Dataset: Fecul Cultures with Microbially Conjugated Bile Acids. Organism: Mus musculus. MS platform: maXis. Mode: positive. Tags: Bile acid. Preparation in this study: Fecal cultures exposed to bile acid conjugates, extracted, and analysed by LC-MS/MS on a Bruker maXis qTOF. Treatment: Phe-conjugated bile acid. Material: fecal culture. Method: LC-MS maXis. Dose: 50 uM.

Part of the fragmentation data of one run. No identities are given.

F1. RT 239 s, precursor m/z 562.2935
120.0798  6
155.0799  3
166.0806  7
173.0859  3
181.0922  5
183.1380  3
197.1390  3
209.0884  7
211.1466  3
217.1305  5
226.1576  11
235.1433  3
245.1279  9
246.1353  3
263.1352  100
264.1436  19
265.1407  4
326.1677  5
341.1664  3
373.2262  4
374.1729  3
389.2035  4
392.1783  3
429.2184  3
431.2191  5
508.2872  4
536.2767  5
537.2790  3

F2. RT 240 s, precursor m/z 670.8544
136.0737  10
173.1270  20
199.1024  5
201.1223  61
202.1225  8
217.1373  5
227.1037  19
228.1047  4
235.1432  9
245.1285  12
255.1668  8
261.1127  4
263.1346  11
264.1414  3
283.1375  8
300.1902  100
301.1930  16
340.1839  5
358.1951  83
359.2012  16
435.2608  5
463.2516  15
464.2539  5
521.2567  7
634.3268  29
635.3375  6
668.3289  7
669.3369  4

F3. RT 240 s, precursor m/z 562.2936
86.0969  4
104.0487  4
116.0695  4
120.0798  13
136.0735  5
166.0761  4
173.1212  6
181.0891  7
183.1130  4
209.0897  5
213.1268  5
217.1337  8
226.1571  9
229.0913  4
229.1531  5
230.1060  4
249.1611  4
259.1199  4
263.1369  100
264.1428  16
326.1709  4
373.2168  4
383.1805  4
431.2460  5
489.2470  4
516.2884  4
536.2794  11
537.3076  5

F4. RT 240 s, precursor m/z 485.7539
101.0659  12
118.0894  27
125.0715  9
130.0621  42
133.0621  14
136.0742  16
159.0936  13
181.0979  9
183.1097  24
185.1634  100
186.1658  12
211.1256  10
213.1617  51
214.1603  12
228.1331  17
229.1204  23
229.1465  11
244.0808  20
256.1415  30
257.1371  13
270.1061  9
284.1288  37
301.1666  9
311.1717  11
323.1292  10
327.2029  28
398.1750  10
399.1662  41

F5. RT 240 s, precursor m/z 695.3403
120.0798  27
129.0993  14
137.0805  14
169.1310  18
183.1107  15
197.1252  13
201.1187  21
211.1421  12
212.0982  16
217.0807  17
217.1331  52
223.1054  31
227.1001  40
230.1052  15
245.1276  100
246.1268  12
247.1434  13
258.1042  19
326.1648  60
354.1653  15
374.1711  82
375.1661  35
376.1759  15
445.2455  48
473.2381  52
474.2431  17
592.3268  13
695.3433  71

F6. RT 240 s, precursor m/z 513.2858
120.0783  13
148.0631  8
171.1496  22
173.1338  5
177.1069  7
195.1054  6
196.0474  5
199.1414  6
201.1253  6
205.0964  5
209.0756  8
215.1457  8
217.1319  6
227.0900  11
245.1136  100
246.1196  19
342.1815  17
343.1889  6
346.1896  5
356.1492  8
358.2050  5
376.2606  6
427.2666  8
455.2381  7
455.2893  12
456.2749  7
472.2898  9
487.2726  5

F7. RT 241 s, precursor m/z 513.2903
86.0970  3
112.0867  2
116.0707  3
120.0790  3
129.1016  4
148.0542  4
171.1477  15
181.0923  4
195.1256  3
199.1415  9
209.0901  5
227.1010  9
245.1135  100
246.1189  15
247.1299  3
342.1820  10
342.2202  5
343.1752  3
355.1600  5
356.1726  3
358.2113  4
427.2716  5
455.2637  18
456.2726  3
472.2877  9
473.2968  2
486.2812  4
487.2705  3

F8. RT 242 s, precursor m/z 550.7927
102.0594  8
120.0713  12
136.0818  14
159.0826  7
183.1497  16
210.1297  9
213.0743  17
216.1547  8
217.1289  17
229.1356  8
230.1117  100
231.1138  14
235.1303  38
244.1308  12
245.1319  9
245.1465  12
246.1212  8
252.1377  12
261.1230  8
263.1496  21
264.1272  10
337.2271  26
355.2059  8
360.1984  8
365.2104  46
365.2487  14
399.2044  10
443.2462  10

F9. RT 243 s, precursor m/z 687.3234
129.1034  3
183.1453  3
185.0956  3
189.0864  3
211.1406  2
212.1049  15
213.1228  8
217.0801  15
218.0800  3
229.1543  100
230.1598  11
231.1546  4
263.1378  5
288.1195  10
309.1461  3
312.1287  2
315.1418  3
343.1941  6
423.2173  3
440.2473  31
441.2568  11
499.2096  2
516.2130  3
534.2407  3
601.2633  4
619.2733  4
647.3022  4
648.3020  3

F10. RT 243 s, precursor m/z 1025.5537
206.1145  7
229.1431  14
245.1395  10
263.1307  7
342.1858  8
373.1510  14
373.1772  12
492.3130  7
583.3301  23
584.2993  11
584.3361  7
584.3614  10
653.3740  8
653.4294  12
781.4737  34
782.4577  27
783.4462  14
783.5049  9
819.3508  7
827.4179  58
828.4375  16
829.4406  17
900.5022  7
987.4385  7
1006.8904  9
1015.0117  11
1019.1808  7
1025.5417  100

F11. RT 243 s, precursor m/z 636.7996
159.0762  8
167.0796  4
183.1514  4
185.0848  4
185.1095  3
187.0777  5
212.1058  14
229.1557  100
230.1579  9
263.1361  3
284.1204  3
298.1687  3
309.1541  3
314.1612  3
343.2125  4
353.1379  4
354.1685  3
358.1998  3
371.1492  4
423.2442  3
424.2372  3
440.2579  22
441.2608  5
500.2511  3
516.2157  4
534.2258  6
573.2508  3
629.3051  3

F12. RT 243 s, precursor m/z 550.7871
136.0735  21
143.1130  6
183.1477  6
197.1347  5
201.1211  6
211.1427  5
213.0847  19
217.1281  18
227.1040  6
229.1470  9
230.1107  100
231.1150  12
235.1506  10
245.1288  13
246.1395  6
252.1299  6
263.1350  13
284.1485  5
331.2029  5
337.2296  16
338.2292  11
343.1656  5
365.2225  9
366.2116  8
400.2122  5
401.2044  6
464.2730  5
498.2618  5

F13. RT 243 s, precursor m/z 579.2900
110.0710  7
120.0778  15
136.0736  24
141.0708  8
157.1350  7
173.1325  8
185.1273  11
189.1296  8
205.1012  7
211.1418  7
212.1034  21
217.1398  8
229.1207  12
229.1552  100
230.1587  19
231.1622  8
244.1283  22
263.1384  65
264.1438  11
279.1357  76
280.1401  9
309.1309  10
334.1751  8
423.2331  7
440.2622  19
504.2267  18
534.2295  8
555.9823  7

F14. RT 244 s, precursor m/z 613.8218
103.0583  7
120.0808  8
130.0632  7
136.0736  20
156.0807  8
173.1291  32
183.1475  10
186.0907  8
201.1237  100
202.1255  7
213.1723  7
217.1338  12
229.1538  11
235.1434  8
244.1271  18
245.1198  7
255.1700  8
263.1405  32
264.1466  10
282.1916  8
300.1937  75
301.1952  26
337.2263  7
365.2151  8
435.2511  8
463.2521  25
520.2911  47
521.2935  17

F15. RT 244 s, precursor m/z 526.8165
86.0964  6
143.1149  3
155.0823  3
169.1317  2
171.1106  6
183.1491  3
187.1077  3
215.0982  1
229.1526  100
230.1581  11
231.1593  1
268.1686  1
339.2444  1
353.2266  1
376.2141  2
393.2343  1
398.7432  2
399.2442  1
410.2498  1
441.7569  3
442.2621  4
470.2760  1
523.3333  3
524.3364  1
526.8147  5

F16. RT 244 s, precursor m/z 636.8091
136.0767  3
159.0761  8
166.0521  4
167.0837  4
185.0918  8
187.0747  8
212.1065  15
213.1124  3
229.1546  100
230.1573  16
231.1547  3
263.1428  4
309.1390  5
326.1798  3
343.2064  6
353.1492  3
371.1374  4
419.1943  3
423.2188  4
440.2569  29
441.2396  3
501.2088  3
516.2234  4
518.2396  4
534.2081  6
534.2462  7
535.2304  5
553.3362  3

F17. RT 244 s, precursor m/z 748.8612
159.0806  3
166.0859  5
167.0826  3
173.1226  3
178.0480  7
189.0785  4
196.0569  12
200.1342  4
213.0797  3
213.1212  14
215.1361  6
217.1314  5
233.1538  4
242.1512  3
244.1275  8
245.1259  9
246.1284  4
247.1456  3
259.0728  8
260.0735  4
263.1382  100
264.1402  12
277.0868  31
310.1416  3
392.1848  4
392.2508  4
714.3690  6
748.8652  7

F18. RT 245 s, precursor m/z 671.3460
116.0663  5
130.0493  5
173.1301  11
195.0721  7
201.1208  100
202.1144  6
205.1111  6
205.1292  6
211.1548  11
217.1343  6
229.1551  14
235.1480  6
245.1314  28
261.1251  6
263.1364  17
300.1933  45
301.1915  8
302.2012  6
304.1645  6
353.1917  5
358.1979  13
359.2035  5
373.7275  6
383.2087  6
418.2358  11
435.2428  7
635.3094  12
635.3503  6

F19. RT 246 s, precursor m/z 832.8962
183.1459  4
212.1041  19
227.1059  4
229.1515  100
230.1659  6
244.1219  3
261.1750  4
264.1386  4
309.1358  3
341.1792  4
343.2179  3
358.1943  9
359.2057  4
440.2443  78
441.2417  23
508.2256  5
527.2654  3
551.2537  4
553.3304  4
562.2300  4
579.2330  13
580.2700  5
647.2863  4
755.3782  7
756.3995  8
829.9980  3
830.3588  4
832.8916  3

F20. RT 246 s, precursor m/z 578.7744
136.0740  13
167.0517  5
182.0886  5
185.1641  15
212.0636  4
213.1576  8
229.1068  8
229.1522  30
230.0731  4
230.1635  4
233.1295  9
234.1273  6
246.1203  4
263.1430  6
279.1332  100
280.1406  13
281.1348  5
346.2370  4
357.1526  8
358.1436  7
393.2155  4
438.2413  4
476.2159  6
504.2126  8
505.2300  5
506.2337  4
539.2455  6
540.2273  4

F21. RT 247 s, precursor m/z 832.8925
86.0935  2
183.1492  2
212.1001  13
229.1511  100
230.1540  13
292.1259  2
341.1747  2
343.1930  7
344.2000  2
358.1869  4
393.1658  2
405.2186  2
423.2212  3
440.2457  80
441.2490  20
442.2514  4
508.1936  2
527.2578  2
534.2390  3
553.3263  3
561.2175  2
562.2090  4
579.2390  16
580.2388  4
647.2863  2
755.3871  6
756.3931  3
831.3917  2

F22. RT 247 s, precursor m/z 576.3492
86.0942  9
101.0705  5
136.0749  4
155.0794  6
185.1632  77
186.1650  18
187.1055  5
201.1212  4
213.1570  46
214.1586  6
227.1052  4
229.0861  7
229.1541  100
230.1544  14
231.0625  5
231.1601  4
233.1181  5
245.1182  6
254.1535  4
270.1852  5
279.1326  67
280.1335  9
302.1473  5
357.1476  4
376.2172  6
470.2665  4
504.2226  5
505.2199  4

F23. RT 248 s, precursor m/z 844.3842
185.1675  4
212.1075  16
229.1533  100
230.1601  13
244.1278  8
245.1309  5
264.1273  6
292.1279  4
311.2047  4
339.2056  6
341.1825  5
343.1934  6
393.1897  4
423.2190  4
440.2529  82
441.2537  25
442.2663  6
462.2396  6
491.1628  4
508.2137  5
534.2408  5
562.2310  4
579.2204  10
579.2512  15
580.2308  4
617.3142  5
755.3936  5
832.9208  8

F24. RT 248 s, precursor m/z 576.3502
86.0959  10
116.0667  3
157.1622  2
183.1536  5
184.1535  2
185.1618  51
186.1652  6
187.1107  2
213.1524  23
214.1581  6
217.1291  2
229.1500  100
230.1516  12
247.1007  2
249.1148  2
254.1438  2
270.1776  6
274.1469  2
279.1368  16
353.2280  2
405.2261  2
441.7472  2
441.7799  3
467.2953  2
470.2630  4
470.7630  2
504.2147  2
510.7946  2

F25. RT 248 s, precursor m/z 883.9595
136.0552  4
147.0750  6
173.1272  9
201.1213  24
229.1555  25
244.1291  100
245.1254  13
300.1922  36
301.2000  10
341.1984  6
343.1847  4
357.2077  5
435.2308  6
435.2676  9
440.2661  10
441.2449  8
463.2470  22
464.2564  9
652.8318  6
653.0722  6
680.2985  7
707.3309  7
707.3951  8
708.3892  5
734.3525  6
734.4180  6
735.3423  4
831.4069  7

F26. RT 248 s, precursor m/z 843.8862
132.1069  5
204.0867  9
212.1007  17
229.1469  100
230.1694  12
243.1006  5
244.1171  10
246.1140  5
264.1429  7
292.1227  6
323.1873  6
343.1884  7
421.7417  6
440.2350  73
441.2411  31
462.2124  11
491.1468  5
508.2194  7
509.2668  6
551.2395  7
579.2194  21
580.2126  5
755.3683  6
755.4218  9
832.8466  6
834.8776  5
840.8019  6
840.9010  5

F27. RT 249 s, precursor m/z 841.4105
136.0788  3
212.1003  12
213.1557  4
217.1367  3
229.1534  100
230.1596  11
231.1610  3
244.1293  5
247.1087  4
264.1248  5
292.1239  6
302.1554  3
339.1956  4
343.1956  6
393.1803  3
440.2510  62
441.2569  19
442.2673  3
463.2277  4
553.3294  5
554.3517  6
562.2177  7
579.2391  17
580.2418  5
755.3846  8
832.9055  3
833.4094  5
833.8989  5

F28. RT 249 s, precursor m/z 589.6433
120.0805  6
136.0732  11
147.0746  32
156.0729  6
173.1281  47
174.1322  7
201.1228  68
202.1349  9
211.1365  6
214.1555  6
217.1324  20
218.1321  5
227.1011  19
229.1516  8
233.1250  9
235.1447  16
244.1273  100
245.1294  13
246.1301  8
255.1718  8
263.1345  20
264.1429  5
277.1541  7
286.1396  10
300.1900  29
302.2022  5
337.2252  6
587.3405  9

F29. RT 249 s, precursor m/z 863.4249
159.1162  5
169.0974  9
187.1123  10
213.1157  7
213.1595  6
217.1174  8
229.1575  7
230.1127  19
231.1692  7
244.1268  8
263.1369  6
323.1634  6
392.1785  11
394.2122  5
415.2297  5
440.2512  6
470.7829  5
491.2519  6
543.3213  9
580.2823  5
640.3717  16
641.3350  7
728.4077  5
742.8917  5
811.6745  5
822.7003  5
859.4969  10
863.4330  100

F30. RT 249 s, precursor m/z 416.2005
86.0934  7
102.0516  14
116.0735  4
120.0788  21
121.0887  12
132.1000  19
136.0745  100
137.0742  5
148.0673  5
158.0466  4
199.1055  13
207.0963  3
216.1028  3
221.1126  4
227.1006  23
233.1316  27
234.1353  5
243.1269  8
261.1194  15
283.1434  81
284.1469  29
294.1301  3
311.1393  77
312.1451  12
321.1170  5
340.1849  5
390.1623  15
408.1931  4

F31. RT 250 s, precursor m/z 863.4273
86.0905  43
99.0424  34
118.0853  40
120.0820  43
169.0976  52
185.1620  40
188.1012  34
211.0820  33
218.1130  35
229.1657  66
230.1131  100
232.1828  49
244.1280  63
285.1767  37
323.1900  49
415.2193  34
428.2499  36
440.2458  47
477.2391  34
548.2900  56
629.7369  42
630.3459  34
641.2899  37
641.3334  52
675.8224  49
788.3641  44
809.3818  41
814.3986  34

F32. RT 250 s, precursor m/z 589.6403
86.0922  10
88.0544  9
130.0446  9
136.0752  18
137.0851  8
147.0758  10
173.1278  33
185.0884  8
197.1314  9
201.1234  61
202.1259  10
217.1324  27
227.0983  10
231.1623  11
235.1426  28
244.1285  100
245.1280  20
246.1373  9
255.1729  17
263.1396  13
277.1614  12
286.1316  14
300.1870  36
301.1916  9
357.2019  8
408.1833  9
463.2495  12
516.2952  9

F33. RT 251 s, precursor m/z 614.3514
86.0940  5
155.0798  9
156.0764  3
169.1337  5
199.1813  15
200.1848  5
215.1425  100
216.1460  9
217.1368  5
227.1718  7
228.1894  4
229.1304  3
229.1577  9
231.1755  3
244.1201  5
258.1085  4
263.1378  4
272.1639  48
273.1664  9
277.1512  3
292.1271  6
326.1764  3
339.2502  4
385.2457  7
518.3096  3
534.2664  7
581.3641  6
593.4132  3

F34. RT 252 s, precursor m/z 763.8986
130.0620  3
147.0820  5
157.0980  4
227.1106  3
229.1547  6
230.1084  17
231.1080  5
235.1270  4
239.1402  4
244.1222  100
245.1203  25
258.1264  4
263.1283  5
270.0361  3
318.2021  3
323.1546  5
337.2126  5
357.2087  6
360.1835  5
365.2151  4
475.1902  3
479.2267  5
507.2507  6
609.3155  4
609.7889  4
646.3306  4
655.3215  4
656.3123  12

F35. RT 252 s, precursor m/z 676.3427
102.0481  9
104.0546  12
166.0802  11
187.1038  12
199.1057  13
205.1263  13
209.1794  11
213.1266  13
215.1331  10
227.0979  10
229.0926  10
229.1094  11
229.1521  16
231.1049  8
231.1789  12
241.1267  7
244.1265  14
245.1290  9
263.1369  100
264.1328  26
358.1473  9
371.1973  15
376.1824  11
376.2236  8
393.1999  10
581.3619  8
640.3782  8
668.3309  9

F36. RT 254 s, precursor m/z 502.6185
102.0554  5
120.0762  5
155.0819  4
167.0769  4
169.1307  32
183.1517  4
195.0731  15
197.1268  33
212.1001  16
213.0842  13
213.1206  5
227.0998  5
229.1519  100
230.1100  28
230.1565  14
233.0918  4
240.0938  18
241.0838  11
245.1269  4
258.1063  27
338.1264  5
338.1484  4
409.2058  12
410.2515  5
430.2601  4
436.2096  4
437.1944  10
454.2270  5

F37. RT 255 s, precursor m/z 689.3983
86.0949  3
185.1643  4
197.1257  4
199.1043  5
209.0895  10
227.1004  6
229.1530  100
230.1580  10
280.1634  17
281.1631  3
308.1595  6
326.1682  11
376.2181  3
393.2466  16
394.2505  5
411.2600  3
421.2419  11
422.2484  3
437.2021  4
439.2571  10
478.2604  9
479.2686  4
496.2747  6
526.8209  4
530.2965  4
686.3973  5
687.3975  3
689.4005  20

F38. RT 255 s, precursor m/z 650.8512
133.0577  2
136.0749  2
173.1259  4
201.1230  16
202.1270  2
213.0869  5
229.1484  2
230.1126  100
231.1156  10
232.1144  2
252.1345  2
255.1723  4
300.1912  22
301.1931  4
337.2242  8
338.2152  2
365.2166  9
366.2219  2
399.2116  3
435.2597  3
463.2561  6
464.2628  2
560.3038  3
594.3216  7
595.3295  4
609.3396  9
610.3417  3
611.3309  2

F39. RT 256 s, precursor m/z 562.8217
118.0846  12
136.0794  16
171.1476  43
195.1132  15
197.1281  10
199.1109  19
199.1417  66
209.0912  12
213.1373  9
217.1320  13
227.0990  27
229.1140  15
229.1515  13
245.1098  100
246.1096  12
247.1086  11
253.1834  9
326.1731  9
343.1898  9
344.1817  49
345.1765  10
355.1623  9
358.2232  9
385.2170  11
455.2660  29
456.2509  18
472.2879  10
486.2708  11

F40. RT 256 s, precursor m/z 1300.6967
300.1860  4
542.2273  3
594.3165  25
595.3314  8
799.8362  3
838.4435  7
839.4574  3
861.4044  4
888.4450  2
1001.4969  5
1030.1881  4
1071.6014  3
1072.5758  3
1125.7581  4
1148.6230  3
1273.0953  3
1284.9067  2
1293.1230  3
1300.6951  100

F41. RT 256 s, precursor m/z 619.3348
120.0825  11
157.1005  5
169.0998  8
183.1449  5
197.1281  7
213.1521  10
215.1448  7
217.1295  18
219.1461  100
220.1488  5
227.1257  5
230.1077  12
240.0894  5
243.1646  6
244.0897  6
245.1304  12
247.1402  59
248.1447  15
263.1372  7
296.1495  6
300.1598  7
318.1776  37
326.1714  6
351.1884  12
415.2270  5
436.2437  5
460.7371  5
496.7594  5

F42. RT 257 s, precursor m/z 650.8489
173.1276  5
183.1485  1
201.1224  16
202.1207  2
212.0944  1
213.0844  6
230.1123  100
231.1154  10
232.1122  2
245.1242  2
300.1877  20
301.1832  5
337.2151  5
365.2181  13
366.2177  2
399.2039  3
408.1794  2
435.2286  2
463.2433  5
464.2629  3
560.3090  1
560.3318  2
581.3678  1
594.3329  9
595.3347  3
609.3522  8
610.3417  3
611.3128  1

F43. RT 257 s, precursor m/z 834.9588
136.0737  3
181.0941  4
229.1526  40
230.1568  4
292.1297  31
293.1264  5
421.1743  26
422.1731  9
423.1669  3
440.2516  5
473.2678  4
491.1784  3
530.2921  3
562.2134  5
617.2976  8
618.2839  2
624.8779  7
625.3649  5
686.3854  5
689.4090  6
689.9106  4
690.3983  3
704.3607  3
721.3771  4
730.3901  12
731.3875  4
787.4014  5
834.9665  100

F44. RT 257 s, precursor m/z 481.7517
120.0800  100
121.0822  7
143.1185  12
171.1164  5
199.1062  14
217.1333  23
218.1320  5
219.1493  3
223.1074  46
224.1137  10
227.1029  44
228.1060  7
245.1284  20
247.1489  3
268.1601  9
273.1606  3
298.1783  10
316.1614  3
322.1765  3
326.1764  40
327.1767  6
374.1744  4
387.2412  4
415.2447  5
425.2296  4
471.2230  18
472.2233  4
473.2373  5

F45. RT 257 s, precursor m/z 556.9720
87.1030  3
136.0743  39
137.0768  4
155.0766  3
169.1325  11
181.0979  21
183.1425  4
185.1618  3
197.1278  8
229.1534  100
230.1576  17
231.1506  3
241.0909  4
258.1080  5
264.1333  3
275.1022  9
292.1272  42
293.1302  7
295.1529  3
310.1990  5
326.1649  5
338.1280  4
355.1574  3
376.2278  4
413.2244  3
421.1726  25
422.1790  5
518.2410  6

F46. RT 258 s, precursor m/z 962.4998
217.1256  6
227.0971  7
245.1259  8
268.1604  11
322.1754  4
326.1673  22
327.1714  4
387.2371  5
415.2382  8
471.2232  18
472.2235  6
473.2463  11
548.2710  89
549.2699  26
550.2932  5
570.2874  24
571.2849  6
641.3277  9
717.3536  6
740.3289  6
740.3929  29
741.4208  11
792.3931  75
793.3926  33
794.4007  9
887.4756  12
888.4730  7
962.5009  100

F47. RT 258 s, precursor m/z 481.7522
103.0541  5
120.0794  100
121.0818  9
143.1154  13
171.1099  9
199.1064  12
217.1327  27
218.1322  5
223.1072  54
224.1096  12
227.1015  54
228.1004  9
245.1255  31
247.1446  3
268.1666  8
298.1750  8
316.1660  5
326.1685  36
327.1692  11
374.1866  4
397.2067  4
415.2268  8
416.2417  3
425.2234  7
445.2452  4
471.2228  22
472.2294  5
473.2350  5

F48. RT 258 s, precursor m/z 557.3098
91.0537  3
132.1009  3
136.0736  42
137.0755  5
169.1319  14
181.0983  21
183.1517  7
185.1681  2
197.1286  8
201.1178  3
209.0853  3
227.0994  4
229.1526  100
230.1506  15
258.1066  4
264.1383  5
275.1013  6
280.1627  4
292.1260  27
293.1273  4
326.1639  3
404.1380  4
410.2609  3
421.1179  3
421.1717  11
439.2712  3
441.7498  3
458.2501  3

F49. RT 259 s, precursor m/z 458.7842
110.0688  25
136.0697  5
138.0663  3
200.1340  3
223.1497  11
229.1496  100
230.1543  8
230.1957  3
231.1517  3
233.1355  3
251.1622  16
252.1478  4
279.1397  5
325.1680  3
330.1483  4
337.1938  2
347.1884  18
348.1836  6
365.1844  47
366.1779  9
366.2012  10
374.2099  4
376.2109  3
392.2257  4
433.2569  3
433.2861  4
439.2689  3
450.2816  5

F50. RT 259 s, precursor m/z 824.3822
212.0992  19
217.0815  14
229.1519  69
230.1591  13
244.1303  52
245.1319  20
246.1272  8
288.1178  10
300.1873  12
360.1903  45
376.1548  8
440.2463  91
440.3076  8
441.2458  24
442.2547  10
463.2481  15
473.1644  19
474.1681  12
491.1780  100
492.1964  16
534.2226  25
562.2155  96
563.2076  19
647.3092  16
656.3013  8
707.3615  10
755.4012  8
822.4343  13

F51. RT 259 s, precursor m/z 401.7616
110.0693  17
155.1004  5
166.0609  33
175.1120  6
183.1463  6
189.1268  5
196.9677  5
208.1601  5
211.1423  12
223.1562  36
229.1530  100
230.1593  7
234.1222  11
235.1226  7
235.1696  5
251.1531  83
252.1499  15
258.0893  6
261.1338  15
279.1444  17
319.2003  7
324.2287  5
348.1947  5
364.2342  74
365.2391  19
366.2338  7
376.2000  13
385.1471  5
